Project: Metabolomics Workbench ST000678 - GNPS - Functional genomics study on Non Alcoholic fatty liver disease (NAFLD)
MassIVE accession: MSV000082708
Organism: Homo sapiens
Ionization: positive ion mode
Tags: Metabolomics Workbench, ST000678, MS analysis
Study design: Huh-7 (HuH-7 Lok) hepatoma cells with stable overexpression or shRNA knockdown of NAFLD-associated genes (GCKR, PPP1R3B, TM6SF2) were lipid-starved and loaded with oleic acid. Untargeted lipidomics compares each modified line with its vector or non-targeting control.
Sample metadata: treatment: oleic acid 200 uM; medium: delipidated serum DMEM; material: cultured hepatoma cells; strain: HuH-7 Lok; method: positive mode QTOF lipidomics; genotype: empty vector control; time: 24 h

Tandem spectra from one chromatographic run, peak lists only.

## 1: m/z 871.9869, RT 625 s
ProductMz	Rel. Int.
549.4785	19.6
549.4944	13.2
573.4891	64.9
575.4811	10.3
575.5146	18.0
599.4961	12.1
601.5157	20.7
603.5344	100.0
629.5466	10.9
855.7487	12.4

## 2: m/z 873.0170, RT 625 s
ProductMz	Rel. Int.
339.2888	3.7
549.4886	32.8
573.4875	62.2
575.4991	18.4
577.5217	4.1
599.5046	6.2
601.5190	17.7
603.5350	100.0
627.5294	4.1
855.7429	10.1

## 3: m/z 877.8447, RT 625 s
ProductMz	Rel. Int.
576.5063	60.3
577.5096	100.0
578.5139	88.6
579.5240	26.8
580.5283	21.6
603.5272	25.4
604.5345	45.3
605.5409	62.2
606.5439	55.5
860.7654	20.4

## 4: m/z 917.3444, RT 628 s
ProductMz	Rel. Int.
611.8776	4.3
612.8843	55.2
613.8893	30.8
614.8948	2.6
917.3453	100.0

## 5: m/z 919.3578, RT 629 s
ProductMz	Rel. Int.
612.8844	1.9
613.8909	27.4
614.8926	53.3
615.8918	2.6
919.3532	100.0

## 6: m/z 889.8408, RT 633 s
ProductMz	Rel. Int.
564.5051	17.0
578.5219	15.7
589.5191	54.1
590.5225	100.0
592.5376	20.7
602.5233	14.5
603.5353	29.6
604.5388	62.7
616.5382	20.8
872.7752	18.2

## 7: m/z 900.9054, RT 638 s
ProductMz	Rel. Int.
289.2531	5.6
339.2900	7.9
575.5048	14.4
577.5193	94.6
601.5186	100.0
603.5328	72.2
627.5320	29.0
629.5502	15.0
631.5646	7.5
883.7723	23.2

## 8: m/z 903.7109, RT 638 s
ProductMz	Rel. Int.
577.5185	22.1
578.5213	29.7
603.5323	93.9
604.5366	100.0
605.5543	9.6
606.5385	12.7
629.5500	15.3
630.5532	27.3
632.5697	9.2
886.7930	37.9

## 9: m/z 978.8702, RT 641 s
ProductMz	Rel. Int.
339.2882	10.2
601.5169	8.6
627.5331	34.5
629.5476	31.2
631.5635	22.8
653.5473	14.9
655.5643	100.0
657.5792	7.9
679.5646	41.1
961.8184	57.9

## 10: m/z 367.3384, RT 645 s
ProductMz	Rel. Int.
88.1137	100.0
89.1163	31.2
367.3379	30.4

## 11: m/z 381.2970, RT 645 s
ProductMz	Rel. Int.
102.1282	100.0
103.1312	38.7

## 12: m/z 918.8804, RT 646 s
ProductMz	Rel. Int.
592.5374	33.8
593.5405	34.1
604.5367	35.5
605.5402	45.4
617.5484	34.9
618.5527	87.2
619.5558	100.0
630.5541	25.9
631.5583	34.3
901.8094	29.5

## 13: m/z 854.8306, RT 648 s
ProductMz	Rel. Int.
551.5016	14.6
552.5052	50.4
553.5082	54.0
579.5332	21.6
580.5366	76.5
581.5375	100.0
608.5649	3.4

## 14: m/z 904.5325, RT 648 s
ProductMz	Rel. Int.
265.2523	5.9
549.4858	3.3
577.5153	46.2
603.5306	66.8
605.5463	100.0
607.5339	3.6
631.5621	43.0
633.5806	5.6
887.8038	18.5
901.9421	4.9

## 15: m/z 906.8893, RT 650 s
ProductMz	Rel. Int.
578.5211	19.9
579.5264	20.5
603.5340	20.5
604.5366	61.2
605.5431	84.7
606.5516	94.5
607.5554	100.0
632.5685	16.8
633.5712	22.8
889.8109	10.6

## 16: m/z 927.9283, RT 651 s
ProductMz	Rel. Int.
289.2628	5.9
339.2901	14.9
603.5330	66.7
604.5367	100.0
627.5276	27.1
628.5385	57.0
629.5534	20.4
630.5505	9.0
909.7912	19.0
910.8052	31.4

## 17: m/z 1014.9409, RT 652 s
ProductMz	Rel. Int.
102.1286	15.1
1014.9344	100.0

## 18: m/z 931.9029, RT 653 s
ProductMz	Rel. Int.
603.5331	40.8
604.5360	64.7
605.5485	33.3
606.5507	53.7
629.5494	25.9
630.5518	47.3
631.5637	65.4
632.5662	100.0
658.5834	18.3
914.8251	27.2

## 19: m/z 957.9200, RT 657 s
ProductMz	Rel. Int.
605.5486	43.2
606.5532	69.4
630.5529	40.1
632.5698	41.4
634.5847	28.6
655.5654	32.7
656.5701	63.6
657.5814	49.3
658.5854	100.0
940.8430	69.4

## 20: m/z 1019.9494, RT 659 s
ProductMz	Rel. Int.
147.1163	0.9
161.1346	1.0
257.2263	0.9
369.3503	27.9
651.6014	1.5
731.6785	1.4
937.8169	21.4
961.8214	5.7
987.8555	2.6
1019.9438	100.0

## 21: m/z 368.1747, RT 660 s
ProductMz	Rel. Int.
88.1132	100.0
89.1164	50.2
90.1199	6.9

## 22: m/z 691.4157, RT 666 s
ProductMz	Rel. Int.
301.1407	28.6
413.2671	100.0
691.4187	29.6

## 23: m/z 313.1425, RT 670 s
ProductMz	Rel. Int.
91.0548	93.8
123.0853	4.3
149.0229	100.0
170.1167	7.6
205.0833	37.3
212.1369	9.8
263.2380	7.8
269.0346	9.5
281.2453	4.9
296.2263	5.0

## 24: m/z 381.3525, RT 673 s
ProductMz	Rel. Int.
60.0824	4.7
102.1279	100.0
103.1314	45.7
364.3154	3.4
381.3496	21.4

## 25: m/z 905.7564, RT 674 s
ProductMz	Rel. Int.
577.5208	10.4
578.5214	16.1
603.5266	16.3
604.5327	44.0
605.5464	53.1
606.5519	100.0
631.5605	7.9
632.5644	14.7
902.9191	3.4

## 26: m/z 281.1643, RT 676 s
ProductMz	Rel. Int.
121.0296	3.7
122.0315	3.2
149.0229	59.8
150.0260	80.3
151.0280	100.0
205.0862	5.5
206.0882	6.2
207.0904	18.8
281.1634	27.7

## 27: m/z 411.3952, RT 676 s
ProductMz	Rel. Int.
95.0889	4.1
119.0894	3.6
123.1176	5.5
132.1376	3.8
191.1758	7.5
205.1915	3.6
299.2768	10.1
329.2393	12.1
370.3675	9.6
411.3954	100.0

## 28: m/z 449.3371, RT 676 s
ProductMz	Rel. Int.
59.0623	53.4
171.1462	2.1
301.1403	1.8
322.1620	3.8
389.1772	3.1
449.3396	100.0

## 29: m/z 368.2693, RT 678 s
ProductMz	Rel. Int.
88.1125	100.0
89.1161	45.0
90.1205	8.0
368.2664	41.3

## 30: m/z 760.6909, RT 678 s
ProductMz	Rel. Int.
135.1159	4.2
184.0716	100.0
243.2045	12.4
301.2910	4.8
313.2886	6.5
369.3498	96.1
383.3672	36.9
701.6216	7.9
758.1654	11.4
760.6937	55.4

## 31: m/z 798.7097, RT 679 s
ProductMz	Rel. Int.
149.0220	5.1
161.1286	4.5
243.2105	3.4
273.2549	4.5
367.3373	3.4
369.3512	100.0
391.2791	23.9
781.7058	5.7
798.7206	46.8

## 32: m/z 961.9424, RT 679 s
ProductMz	Rel. Int.
575.5010	22.9
576.5050	31.4
578.5198	17.0
603.5327	15.0
604.5351	24.3
661.6104	48.7
662.6144	100.0
688.6289	26.7
689.6411	20.9
690.6448	53.2

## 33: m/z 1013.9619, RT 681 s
ProductMz	Rel. Int.
601.5164	23.4
602.5230	30.9
629.5502	30.3
630.5539	52.8
687.6285	34.1
688.6321	71.6
713.6462	40.6
714.6472	100.0
716.6632	50.2
996.9020	48.3

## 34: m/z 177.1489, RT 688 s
ProductMz	Rel. Int.
59.0519	100.0
98.9766	25.0
99.9774	8.9
101.0969	38.2
117.0914	3.2
119.0296	30.6
134.0982	17.1
135.9696	3.4
142.0650	3.5
149.0224	54.1

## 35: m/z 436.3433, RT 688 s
ProductMz	Rel. Int.
149.0238	55.4
167.0320	8.5
217.0608	8.0
261.0469	15.5
261.1554	7.8
377.1058	9.0
377.1356	39.6
391.2922	66.7
419.3255	19.7
436.3384	100.0

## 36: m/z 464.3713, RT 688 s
ProductMz	Rel. Int.
74.0974	100.0
186.1518	3.9
223.0610	6.4
343.0053	19.9
447.1112	12.1
447.1396	3.0

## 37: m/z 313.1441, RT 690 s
ProductMz	Rel. Int.
91.0539	78.0
149.0225	100.0
205.0868	47.6
212.1244	10.5
239.0715	7.4
268.9982	5.3
269.0310	5.9
271.1896	5.3
281.2429	17.5
313.1436	73.9

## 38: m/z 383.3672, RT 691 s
ProductMz	Rel. Int.
149.1292	3.3
189.1616	3.7
287.2733	3.5
301.1401	100.0
301.2891	14.6
313.2872	9.1
383.3660	82.6

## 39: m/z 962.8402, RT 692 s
ProductMz	Rel. Int.
549.4861	14.8
551.5007	8.1
577.5172	88.7
579.5336	3.3
605.5457	8.1
661.6120	14.8
663.6268	100.0
689.6421	94.3
691.6589	10.0
717.6718	8.9

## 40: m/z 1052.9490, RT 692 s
ProductMz	Rel. Int.
641.5461	5.0
701.6413	5.3
715.6629	6.6
753.6784	7.2
967.8519	8.8
967.8789	4.4
994.8840	26.4
1019.8935	5.8
1035.9227	3.2
1052.9514	100.0

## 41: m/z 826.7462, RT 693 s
ProductMz	Rel. Int.
369.3491	100.0
552.4958	3.9
553.5197	3.1
809.7087	12.0
826.7380	98.5

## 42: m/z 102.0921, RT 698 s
ProductMz	Rel. Int.
57.0735	5.1
58.0682	26.0
60.0470	100.0
60.0834	75.0
72.0820	4.4
74.0977	14.5
102.0911	32.3

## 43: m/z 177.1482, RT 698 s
ProductMz	Rel. Int.
59.0513	100.0
98.9730	25.6
101.0975	29.9
119.0289	9.4
121.0942	7.1
134.0990	26.1
135.0748	10.0
148.1125	10.5
149.0187	6.6
149.0307	11.8

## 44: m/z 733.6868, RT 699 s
ProductMz	Rel. Int.
175.1483	2.0
184.0693	4.6
347.3401	2.8
367.3341	10.2
369.3539	14.8
431.3899	2.5
445.3965	9.9
525.4727	2.8
593.5720	2.9
733.6807	100.0

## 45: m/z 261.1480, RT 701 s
ProductMz	Rel. Int.
98.9745	74.4
99.9783	12.6
99.9866	8.4
141.0025	22.4
141.0076	9.9
142.0350	29.9
159.0005	21.1
201.0588	35.6
242.9825	26.1
261.1515	100.0

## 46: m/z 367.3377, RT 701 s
ProductMz	Rel. Int.
88.1127	100.0
89.1159	34.8
367.3347	10.4

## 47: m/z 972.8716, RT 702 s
ProductMz	Rel. Int.
649.5899	14.5
673.5873	73.6
955.8318	3.0
972.8779	100.0

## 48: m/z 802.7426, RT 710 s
ProductMz	Rel. Int.
369.3510	100.0
785.7156	6.5
802.7399	83.5
